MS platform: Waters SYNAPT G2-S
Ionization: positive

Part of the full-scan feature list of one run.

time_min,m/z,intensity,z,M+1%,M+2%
11.54,284.889,1.5e2,-,-,-
11.54,112.956,1.4e2,-,-,-
11.54,133.975,1.3e2,-,-,-
11.54,285.873,1.3e2,-,-,-
11.54,153.003,1.0e2,-,-,-
11.54,292.887,8.4e1,-,-,-
11.56,284.895,2.3e2,-,-,-
11.56,203.904,1.6e2,-,-,-
11.56,125.002,1.4e2,-,-,-
11.56,133.927,1.3e2,-,-,-
11.56,231.085,1.2e2,-,-,-
11.56,161.969,9.7e1,-,-,-
11.56,332.859,9.5e1,-,-,-
11.57,254.867,2.0e2,-,-,-
11.57,102.970,1.7e2,-,-,-
11.57,138.971,1.6e2,-,-,-
11.57,304.900,1.4e2,-,-,-
11.57,217.868,1.2e2,-,-,-
11.57,177.980,1.1e2,-,-,-
11.57,314.858,1.1e2,-,-,-
11.57,195.935,9.3e1,-,-,-
11.59,195.930,1.4e2,-,-,-
11.59,218.938,1.2e2,-,-,-
11.59,258.883,1.1e2,-,-,-
11.59,251.164,1.1e2,-,-,-
11.59,309.203,8.6e1,-,-,-
11.61,207.955,1.2e2,-,-,-
11.61,183.965,1.1e2,-,-,-
11.61,271.916,1.0e2,-,-,-
11.61,229.234,8.9e1,-,-,-
11.61,208.135,8.3e1,-,-,-
11.61,242.887,8.0e1,-,-,-
11.63,232.944,1.5e2,-,-,-
11.63,261.887,8.9e1,-,-,-
11.63,177.957,8.2e1,-,-,-
11.65,267.129,2.3e2,-,-,-
11.65,267.952,1.8e2,-,-,-
11.65,140.951,1.5e2,-,-,-
11.65,125.964,1.4e2,-,-,-
11.65,171.979,1.2e2,-,-,-
11.65,154.932,1.2e2,-,-,-
11.65,143.996,9.0e1,-,-,-
11.65,207.032,7.9e1,-,-,-
11.67,142.963,2.2e2,-,-,-
11.67,298.881,1.6e2,-,-,-
11.67,258.887,1.3e2,-,-,-
11.67,134.039,1.3e2,-,-,-
11.67,114.957,1.2e2,-,-,-
11.67,132.004,1.1e2,-,-,-
11.67,254.886,1.1e2,-,-,-
11.67,180.948,1.0e2,-,-,-
11.69,293.106,1.8e2,-,-,-
11.69,155.154,1.7e2,-,-,-
11.69,220.869,1.3e2,-,-,-
11.69,186.936,1.2e2,-,-,-
11.69,260.896,8.5e1,-,-,-
11.70,355.067,1.1e2,-,-,-
11.70,132.957,1.0e2,-,-,-
11.70,186.186,9.7e1,-,-,-
11.70,210.166,9.7e1,-,-,-
11.72,158.985,1.7e2,-,-,-
11.72,257.880,9.3e1,-,-,-
11.72,266.887,7.8e1,-,-,-
11.74,193.131,1.8e2,-,-,-
11.74,172.953,1.4e2,-,-,-
11.74,234.934,1.3e2,-,-,-
11.74,185.893,1.1e2,-,-,-
11.74,219.108,8.6e1,-,-,-
11.74,183.962,8.1e1,-,-,-
11.75,259.115,2.3e2,-,-,-
11.75,314.853,1.3e2,-,-,-
11.75,196.001,1.3e2,-,-,-
11.75,156.077,1.2e2,-,-,-
11.78,148.962,1.6e2,-,-,-
11.78,248.968,1.4e2,-,-,-
11.78,266.909,1.4e2,-,-,-
11.78,276.898,1.1e2,-,-,-
11.78,282.886,1.0e2,-,-,-
11.78,269.899,9.9e1,-,-,-
11.80,235.169,2.0e2,-,-,-
11.80,150.026,1.2e2,-,-,-
11.80,279.158,1.1e2,-,-,-
11.81,156.983,1.7e2,-,-,-
11.81,141.935,1.4e2,-,-,-
11.81,264.897,1.1e2,-,-,-
11.81,215.980,9.6e1,-,-,-
11.81,150.957,9.6e1,-,-,-
11.81,185.925,9.4e1,-,-,-
11.83,189.937,1.5e2,-,-,-
11.83,193.907,1.3e2,-,-,-
11.85,229.893,1.8e2,-,-,-
11.85,227.962,1.2e2,-,-,-
11.85,278.038,1.0e2,-,-,-
11.85,236.027,8.0e1,-,-,-
11.87,284.893,2.2e2,-,-,-
11.87,140.996,1.4e2,-,-,-
11.87,133.927,1.4e2,-,-,-
11.87,177.956,1.3e2,-,-,-
11.87,331.917,1.2e2,-,-,-
11.87,168.954,1.1e2,-,-,-
